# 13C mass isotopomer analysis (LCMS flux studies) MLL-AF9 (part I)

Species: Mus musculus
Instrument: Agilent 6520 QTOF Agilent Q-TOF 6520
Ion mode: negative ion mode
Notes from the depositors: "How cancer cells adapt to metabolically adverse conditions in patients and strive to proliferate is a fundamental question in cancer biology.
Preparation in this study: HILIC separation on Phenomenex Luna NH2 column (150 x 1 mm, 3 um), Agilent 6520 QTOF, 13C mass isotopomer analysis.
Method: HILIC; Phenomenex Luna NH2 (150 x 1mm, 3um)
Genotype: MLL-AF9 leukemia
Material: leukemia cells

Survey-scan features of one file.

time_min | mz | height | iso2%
16.91 | 260.916 | 2.5e3 | -
16.92 | 207.068 | 2.6e3 | -
16.92 | 194.907 | 1.8e3 | -
16.92 | 764.049 | 1.6e3 | -
16.92 | 337.896 | 1.4e3 | -
16.92 | 292.893 | 1.4e3 | -
16.94 | 620.019 | 4.3e3 | -
16.94 | 117.018 | 2.9e3 | -
16.94 | 325.030 | 2.2e3 | -
16.94 | 871.403 | 1.9e3 | -
16.94 | 162.838 | 1.9e3 | -
16.94 | 128.033 | 1.3e3 | -
16.96 | 443.130 | 2.2e3 | -
16.96 | 871.408 | 2.0e3 | -
16.96 | 489.273 | 1.7e3 | -
16.99 | 640.280 | 1.3e3 | -
17.01 | 636.244 | 2.0e3 | -
17.01 | 519.110 | 1.4e3 | -
17.01 | 287.908 | 1.3e3 | -
17.02 | 405.155 | 1.5e3 | -
17.02 | 156.941 | 1.4e3 | -
17.02 | 192.024 | 1.3e3 | -
17.04 | 134.894 | 2.9e3 | -
17.04 | 152.985 | 2.7e3 | -
17.04 | 501.262 | 1.7e3 | -
17.04 | 442.134 | 1.6e3 | -
17.06 | 255.232 | 3.5e3 | -
17.06 | 249.034 | 2.7e3 | -
17.06 | 314.904 | 2.7e3 | -
17.06 | 328.053 | 1.2e3 | -
17.06 | 364.887 | 1.2e3 | -
17.09 | 129.019 | 4.3e3 | -
17.09 | 517.271 | 1.2e3 | -
17.11 | 210.929 | 4.7e3 | -
17.11 | 260.916 | 2.9e3 | -
17.11 | 85.029 | 1.6e3 | -
17.12 | 184.985 | 3.2e3 | -
17.12 | 193.031 | 1.6e3 | -
17.14 | 196.903 | 1.8e3 | -
17.14 | 272.089 | 1.6e3 | -
